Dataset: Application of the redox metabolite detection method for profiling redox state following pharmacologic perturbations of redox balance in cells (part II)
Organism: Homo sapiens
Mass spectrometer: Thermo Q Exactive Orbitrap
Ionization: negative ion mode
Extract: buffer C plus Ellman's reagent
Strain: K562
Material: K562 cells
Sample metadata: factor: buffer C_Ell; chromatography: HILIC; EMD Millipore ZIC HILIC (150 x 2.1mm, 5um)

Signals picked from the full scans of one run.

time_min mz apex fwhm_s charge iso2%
4.17 168.984 4.0e6 51 - -
4.17 206.990 2.2e6 11 - -
4.17 416.948 2.0e6 6 - -
4.17 260.970 1.7e6 8 - -
4.17 259.971 1.6e6 6 - -
4.17 286.971 1.2e6 6 - -
4.20 216.979 7.2e6 47 - -
4.20 394.931 5.2e6 6 - -
4.20 257.959 4.4e6 8 - -
4.20 226.009 2.9e6 13 - -
4.20 205.974 2.0e6 19 - -
4.20 394.878 1.7e6 15 - -
4.24 110.991 5.0e7 34 1 -
4.24 106.996 3.6e6 13 - -
4.24 258.026 2.9e6 7 - -
4.24 257.936 2.6e6 16 - -
4.24 229.975 2.1e6 6 - -
4.24 234.985 1.5e6 8 - -
4.24 395.038 1.5e6 8 - -
4.27 153.993 1.7e7 55 - -
4.27 197.481 4.1e6 11 - -
4.27 201.021 3.7e6 34 - -
4.27 184.023 2.8e6 19 - -
4.27 257.873 2.7e6 9 - -
4.27 78.906 1.9e6 36 - -
4.27 350.964 1.7e6 7 - -
4.27 305.979 1.5e6 15 - -
4.27 394.758 1.4e6 7 - -
4.31 214.987 4.9e6 47 - -
4.31 214.995 3.0e6 30 - -
4.31 258.012 2.0e6 15 - -
4.31 82.996 1.8e6 28 - -
4.31 261.990 1.7e6 12 - -
4.31 233.986 1.2e6 8 - -
4.34 257.963 8.8e6 48 - -
4.34 204.979 8.0e6 49 - -
4.34 245.982 7.6e6 16 - -
4.34 321.985 4.5e6 17 - -
4.34 309.985 4.3e6 39 - -
4.34 174.002 3.8e6 42 - -
4.34 262.989 3.7e6 15 - -
4.34 258.030 3.2e6 8 - -
4.34 812.924 2.4e6 8 - -
4.34 395.172 1.9e6 5 - -
4.34 395.055 1.8e6 4 - -
4.34 399.960 1.5e6 11 - -
4.34 235.977 1.4e6 15 - -
4.38 260.981 4.3e7 48 - -
4.38 227.005 2.5e7 43 - -
4.38 244.973 1.1e7 32 - -
4.38 277.976 8.1e6 39 - -
4.38 225.997 4.2e6 28 - -
4.38 159.985 3.9e6 36 - -
4.38 258.095 3.4e6 8 - -
4.38 395.008 3.3e6 31 - -
4.38 205.974 3.1e6 28 - -
4.38 226.009 2.3e6 15 - -
4.38 231.995 2.0e6 13 - -
4.42 261.973 7.8e6 25 - -
4.42 215.995 7.1e6 49 - -
4.42 135.986 6.7e6 59 - -
4.42 201.992 5.4e6 49 - -
4.42 174.984 4.8e6 36 - -
4.42 164.989 3.9e6 40 - -
4.42 306.967 3.5e6 18 - -
4.42 123.986 3.5e6 40 - -
4.42 228.996 3.2e6 12 - -
4.42 212.018 2.9e6 36 - -
4.42 301.012 1.8e6 41 - -
4.42 258.016 1.6e6 5 - -
4.45 200.018 2.9e7 49 - -
4.45 199.010 2.2e7 49 - -
4.45 394.944 1.5e7 30 - -
4.45 275.973 6.8e6 44 - -
4.45 177.979 5.8e6 25 - -
4.45 398.957 5.7e6 31 - -
4.45 199.983 5.3e6 49 - -
4.45 175.010 4.7e6 53 - -
4.45 197.481 3.7e6 23 - -
4.45 198.002 3.4e6 49 - -
4.45 257.936 3.0e6 9 - -
4.45 87.995 2.6e6 40 - -
4.49 232.974 2.2e7 49 - -
4.49 107.991 1.5e7 66 - -
4.49 138.020 1.5e7 47 - -
4.49 304.978 9.5e6 43 - -
4.49 171.988 6.1e6 49 - -
4.49 261.996 5.9e6 13 - -
4.49 151.981 5.7e6 47 - -
4.49 243.985 4.0e6 7 - -
4.49 262.983 3.9e6 13 - -
4.49 258.008 3.4e6 6 - -
4.49 168.046 3.0e6 19 - -
4.49 262.977 1.9e6 11 - -
4.49 188.984 1.9e6 11 - -
4.52 257.982 3.7e9 49 - -
4.52 259.984 3.2e8 49 - -
4.52 275.980 7.9e7 49 - -
4.52 230.990 4.9e7 48 - -
4.52 140.982 2.4e7 51 - -
4.52 213.992 1.9e7 45 - -
4.52 394.993 1.9e7 50 - -
4.52 228.013 1.6e7 47 - -
4.52 276.988 1.1e7 32 - -
4.52 124.994 1.0e7 72 - -
4.52 305.971 6.0e6 41 - -
4.52 398.967 5.4e6 27 - -
4.52 232.993 4.9e6 33 - -
4.52 184.023 4.1e6 13 - -
4.52 229.959 3.6e6 23 - -
4.52 234.970 2.9e6 36 - -
4.52 395.053 2.4e6 14 - -
4.52 241.974 2.2e6 20 - -
4.56 350.976 7.0e7 50 1 11
4.56 139.989 3.0e7 49 - -
4.56 260.992 2.6e7 33 - -
4.56 258.000 1.3e7 44 - -
4.56 233.982 1.0e7 45 - -
4.56 155.000 8.8e6 51 - -
4.56 395.000 8.5e6 34 - -
4.56 123.994 4.4e6 25 - -
4.56 256.974 3.5e6 8 - -
4.56 94.996 3.1e6 40 - -
4.56 197.977 2.9e6 38 - -
4.56 173.007 2.2e6 19 - -
4.56 286.971 1.7e6 15 - -
4.58 394.931 4.1e6 13 - -
4.58 395.995 1.7e6 19 - -
4.59 303.975 5.6e7 49 - -
4.59 257.970 2.0e7 41 - -
4.59 203.995 1.1e7 45 - -
4.59 230.981 9.3e6 41 - -
4.59 201.002 4.4e6 47 - -
4.59 228.008 2.4e6 6 - -
4.59 206.990 2.1e6 11 - -
4.59 227.000 1.6e6 11 - -
4.61 261.525 1.4e6 49 - -
4.63 258.985 4.9e8 49 - -
4.63 790.942 4.1e8 36 1 23
4.63 259.977 3.2e8 49 - -
4.63 153.997 1.3e8 47 - -
4.63 169.992 1.2e8 53 1 -
4.63 197.987 1.1e8 51 1 -
4.63 273.976 7.1e7 48 1 -
4.63 110.991 5.5e7 19 - -
4.63 196.979 4.2e7 53 - -
4.63 231.990 3.4e7 46 - -
4.63 261.980 3.0e7 44 - -
4.63 154.985 1.4e7 55 - -
4.63 87.885 1.4e7 32 - -
4.63 87.883 9.9e6 32 - -
4.63 155.993 7.1e6 45 - -
4.63 171.015 6.0e6 49 - -
4.63 162.002 5.2e6 49 - -
4.63 98.743 5.2e6 53 - -
4.63 134.007 4.6e6 40 - -
4.63 139.985 4.5e6 49 - -
4.63 87.996 4.1e6 32 - -
4.63 106.996 3.5e6 25 - -
4.63 258.027 3.4e6 14 - -
4.63 229.016 2.9e6 17 - -
4.63 257.932 2.5e6 12 - -
4.63 202.987 2.3e6 28 - -
4.63 258.094 2.1e6 15 - -
4.65 228.979 3.7e6 32 - -
4.65 261.533 2.0e6 47 - -
4.66 394.966 3.1e9 49 1 8
4.66 138.986 4.8e8 51 - -
4.66 229.987 3.6e8 49 - -
4.66 306.986 3.2e8 48 1 10
4.66 152.989 2.8e8 57 - -
4.66 122.991 6.7e7 28 - -
4.66 231.983 3.1e7 49 - -
4.66 257.968 2.3e7 49 - -
4.66 242.982 1.9e7 50 1 -
4.66 257.993 1.7e7 45 - -
4.66 205.987 1.7e7 49 - -
4.66 124.987 3.6e6 32 - -
4.66 212.984 3.2e6 45 - -
4.66 277.995 3.2e6 8 - -
4.66 112.987 3.1e6 32 - -
4.66 233.977 2.5e6 11 - -
4.66 153.989 2.2e6 21 - -
4.66 78.906 2.1e6 11 - -
4.66 185.969 1.9e6 13 - -
4.66 258.548 1.4e6 6 - -
4.70 260.988 3.0e7 48 - -
4.70 218.104 2.0e7 13 - -
4.70 172.023 1.2e7 51 - -
4.70 217.987 6.7e6 51 - -
4.70 394.931 5.2e6 9 - -
4.70 257.960 5.0e6 7 - -
4.70 257.873 3.1e6 23 - -
4.70 111.994 2.8e6 17 - -
4.70 226.009 2.1e6 6 - -
4.70 395.181 1.3e6 11 - -
4.73 306.968 1.7e6 4 - -
4.73 181.992 1.5e6 28 - -
4.73 394.883 1.5e6 4 - -
4.73 506.949 1.3e6 6 - -
